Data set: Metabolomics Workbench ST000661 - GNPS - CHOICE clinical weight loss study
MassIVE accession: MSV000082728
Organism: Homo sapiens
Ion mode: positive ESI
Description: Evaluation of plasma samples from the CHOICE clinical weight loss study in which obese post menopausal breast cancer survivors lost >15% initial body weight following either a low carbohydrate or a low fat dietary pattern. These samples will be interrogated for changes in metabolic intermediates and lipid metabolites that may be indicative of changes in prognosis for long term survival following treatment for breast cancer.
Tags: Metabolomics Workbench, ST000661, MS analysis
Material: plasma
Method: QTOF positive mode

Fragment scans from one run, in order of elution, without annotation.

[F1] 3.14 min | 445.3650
69.080 | 73; 146.872 | 222; 165.091 | 480; 195.036 | 410; 203.113 | 84; 203.157 | 84; 205.124 | 126; 217.012 | 43; 232.980 | 45; 251.140 | 139; 261.188 | 95; 309.211 | 309; 310.217 | 310; 311.216 | 284; 385.030 | 230; 427.009 | 303; 427.357 | 1000; 445.371 | 773

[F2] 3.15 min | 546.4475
140.990 | 6; 195.039 | 16; 201.044 | 135; 202.046 | 52; 202.057 | 14; 207.050 | 14; 274.186 | 25; 324.904 | 9; 427.011 | 21; 472.206 | 22; 487.264 | 33; 487.289 | 25; 510.440 | 34; 511.228 | 11; 528.437 | 12; 528.478 | 23; 529.420 | 14; 529.444 | 23; 544.750 | 23; 546.452 | 1000

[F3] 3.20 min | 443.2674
309.210 | 1000; 323.226 | 98; 327.223 | 144; 383.245 | 143; 443.264 | 844

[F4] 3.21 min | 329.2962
55.054 | 28; 232.989 | 153; 292.996 | 43; 329.296 | 1000

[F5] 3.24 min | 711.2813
324.906 | 114; 427.010 | 1000; 445.021 | 96; 711.280 | 819

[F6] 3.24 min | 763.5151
309.210 | 180; 327.217 | 38; 365.230 | 13; 383.246 | 115; 401.257 | 85; 419.221 | 59; 475.285 | 27; 475.308 | 13; 579.400 | 20; 635.488 | 133; 653.500 | 193; 704.389 | 52; 722.460 | 20; 727.540 | 323; 761.081 | 40; 763.513 | 1000

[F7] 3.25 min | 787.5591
309.208 | 177; 383.245 | 81; 401.259 | 85; 443.268 | 793; 475.295 | 40; 635.492 | 77; 653.503 | 91; 727.539 | 330; 787.561 | 1000

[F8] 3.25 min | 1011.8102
309.210 | 51; 667.517 | 995; 727.539 | 146; 1011.810 | 1000

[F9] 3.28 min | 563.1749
59.063 | 13; 117.011 | 153; 443.009 | 18; 533.164 | 195; 563.172 | 1000

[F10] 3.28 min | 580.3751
116.971 | 216; 195.035 | 1000; 195.058 | 45; 219.173 | 558; 386.221 | 191; 520.247 | 185; 520.292 | 148; 539.247 | 113; 580.371 | 156

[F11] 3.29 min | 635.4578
329.255 | 148; 337.209 | 120; 355.211 | 184; 517.251 | 37; 575.147 | 117; 635.457 | 1000

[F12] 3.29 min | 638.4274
59.064 | 336; 59.071 | 94; 232.984 | 82; 518.257 | 61; 518.276 | 91; 582.243 | 510; 638.431 | 1000

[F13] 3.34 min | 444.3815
59.064 | 840; 195.039 | 110; 310.214 | 93; 323.222 | 142; 323.230 | 213; 324.230 | 902; 384.250 | 155; 384.281 | 155; 444.384 | 1000

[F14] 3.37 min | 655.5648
582.280 | 119; 638.344 | 1000

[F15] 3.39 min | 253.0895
59.064 | 390; 116.969 | 681; 134.980 | 55; 195.036 | 1000; 253.091 | 96

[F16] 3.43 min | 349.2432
161.849 | 104; 178.078 | 145; 195.034 | 114; 307.974 | 191; 308.017 | 95; 349.239 | 1000

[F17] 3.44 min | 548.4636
251.200 | 49; 261.217 | 134; 507.221 | 186; 507.245 | 303; 531.432 | 405; 548.463 | 1000

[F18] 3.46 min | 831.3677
116.968 | 34; 195.035 | 283; 427.007 | 51; 441.987 | 41; 603.027 | 24; 618.009 | 85; 619.001 | 322; 619.035 | 142; 637.016 | 54; 637.341 | 316; 813.030 | 117; 813.052 | 84; 831.364 | 1000

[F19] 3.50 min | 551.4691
59.067 | 113; 145.119 | 59; 233.228 | 75; 265.222 | 293; 333.195 | 417; 491.336 | 362; 497.442 | 656; 497.481 | 146; 515.446 | 111; 533.455 | 1000; 551.467 | 691

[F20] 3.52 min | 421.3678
81.071 | 78; 84.093 | 119; 93.069 | 42; 116.968 | 94; 133.108 | 200; 195.029 | 393; 198.965 | 122; 257.000 | 815; 376.260 | 84; 403.360 | 1000

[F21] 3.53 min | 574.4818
181.126 | 62; 195.031 | 68; 195.044 | 56; 277.200 | 57; 277.218 | 353; 279.230 | 239; 317.247 | 41; 359.314 | 43; 473.379 | 75; 475.387 | 50; 521.438 | 196; 538.449 | 80; 539.456 | 106; 557.456 | 1000; 574.474 | 754

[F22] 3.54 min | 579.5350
57.077 | 52; 71.089 | 67; 179.181 | 42; 363.257 | 105; 381.261 | 46; 405.359 | 48; 543.466 | 207; 561.204 | 112; 561.338 | 56; 561.406 | 336; 561.481 | 1000

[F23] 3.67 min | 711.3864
59.063 | 125; 59.072 | 30; 324.907 | 25; 369.182 | 37; 427.007 | 49; 517.344 | 40; 651.223 | 18; 651.324 | 18; 653.335 | 40; 711.385 | 1000

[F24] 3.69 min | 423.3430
195.040 | 1000; 318.961 | 529

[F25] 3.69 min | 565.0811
116.969 | 48; 195.036 | 301; 329.008 | 153; 371.054 | 1000

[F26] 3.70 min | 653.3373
329.102 | 88; 353.000 | 52; 409.069 | 62; 485.096 | 148; 541.157 | 564; 597.224 | 1000; 653.344 | 161

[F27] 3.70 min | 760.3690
163.116 | 194; 184.081 | 74; 195.037 | 102; 371.045 | 70; 371.131 | 105; 372.061 | 281; 440.102 | 76; 486.151 | 80; 592.181 | 311; 648.228 | 186; 704.291 | 339; 704.311 | 1000; 704.456 | 48; 760.380 | 804

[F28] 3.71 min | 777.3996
163.110 | 91; 195.031 | 54; 486.151 | 86; 542.206 | 90; 583.254 | 188; 592.181 | 79; 648.246 | 173; 656.354 | 75; 704.313 | 1000; 717.472 | 52; 760.371 | 691; 760.420 | 161; 777.397 | 108

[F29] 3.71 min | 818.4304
758.357 | 130; 818.426 | 1000

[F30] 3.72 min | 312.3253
116.965 | 56; 118.087 | 772; 195.036 | 54; 256.262 | 207; 312.326 | 1000

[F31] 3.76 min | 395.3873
114.945 | 98; 140.987 | 293; 149.134 | 112; 151.149 | 56; 195.041 | 240; 201.042 | 1000; 219.057 | 196; 232.986 | 70; 395.387 | 250

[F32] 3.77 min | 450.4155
116.968 | 270; 167.072 | 40; 347.315 | 1000; 433.400 | 260

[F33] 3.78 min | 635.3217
440.987 | 326; 579.268 | 166; 635.329 | 1000

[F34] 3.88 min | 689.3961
116.969 | 42; 184.077 | 210; 195.036 | 1000; 495.154 | 258; 689.387 | 762

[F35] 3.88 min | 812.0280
441.981 | 126; 515.906 | 52; 533.906 | 53; 618.007 | 1000

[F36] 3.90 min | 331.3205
59.062 | 60; 73.034 | 67; 89.063 | 74; 91.057 | 168; 98.985 | 233; 116.969 | 274; 149.027 | 191; 150.029 | 143; 167.043 | 50; 176.989 | 65; 206.085 | 126; 271.109 | 96; 271.162 | 64; 272.130 | 97; 273.015 | 1000; 314.139 | 138; 314.159 | 69; 331.316 | 71

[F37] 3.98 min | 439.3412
57.074 | 66; 69.076 | 65; 83.088 | 81; 95.090 | 49; 97.104 | 83; 109.102 | 50; 111.117 | 81; 123.115 | 72; 129.094 | 49; 151.073 | 73; 163.153 | 139; 189.166 | 60; 207.172 | 76; 277.247 | 108; 299.183 | 62; 315.300 | 240; 317.321 | 142; 333.318 | 545; 335.326 | 88; 343.298 | 134; 351.325 | 781; 359.335 | 96; 361.313 | 69; 361.323 | 128; 377.342 | 98; 379.312 | 75; 395.350 | 290; 439.339 | 1000

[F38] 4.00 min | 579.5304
71.088 | 18; 171.101 | 19; 253.247 | 26; 300.197 | 20; 401.341 | 40; 403.365 | 17; 543.467 | 53; 544.392 | 27; 561.489 | 405; 579.532 | 1000

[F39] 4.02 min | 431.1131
116.967 | 223; 134.982 | 59; 152.994 | 42; 195.035 | 586; 237.082 | 1000

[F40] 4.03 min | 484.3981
175.013 | 137; 175.021 | 57; 191.194 | 59; 231.091 | 65; 355.203 | 141; 355.222 | 40; 364.255 | 184; 411.266 | 1000; 467.313 | 323; 484.396 | 518

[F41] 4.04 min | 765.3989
322.120 | 66; 340.132 | 68; 378.183 | 119; 486.132 | 41; 542.209 | 404; 571.417 | 88; 705.191 | 98; 705.270 | 204; 748.370 | 1000; 765.393 | 650

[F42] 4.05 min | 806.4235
414.260 | 101; 415.264 | 135; 788.123 | 93; 806.424 | 1000

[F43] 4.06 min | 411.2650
217.017 | 1000; 355.207 | 106; 411.262 | 65

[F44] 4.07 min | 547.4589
292.207 | 52; 446.372 | 97; 512.415 | 277; 530.429 | 1000

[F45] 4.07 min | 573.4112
59.062 | 70; 195.039 | 493; 573.416 | 1000

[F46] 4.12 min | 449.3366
59.067 | 1000; 195.033 | 404; 255.009 | 808; 346.934 | 898; 431.021 | 450

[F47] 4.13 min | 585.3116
116.971 | 122; 195.036 | 1000; 197.043 | 47; 372.056 | 59; 585.311 | 210

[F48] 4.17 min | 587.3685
195.035 | 817; 197.042 | 147; 217.018 | 359; 393.039 | 417; 393.300 | 409; 569.426 | 143; 587.370 | 1000

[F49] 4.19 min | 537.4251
59.064 | 270; 59.072 | 71; 195.037 | 607; 477.324 | 81; 477.345 | 81; 537.421 | 1000

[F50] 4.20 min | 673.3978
195.040 | 812; 219.178 | 62; 619.003 | 209; 673.403 | 1000

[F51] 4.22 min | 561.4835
303.262 | 24; 405.373 | 42; 525.456 | 32; 543.476 | 193; 561.484 | 1000
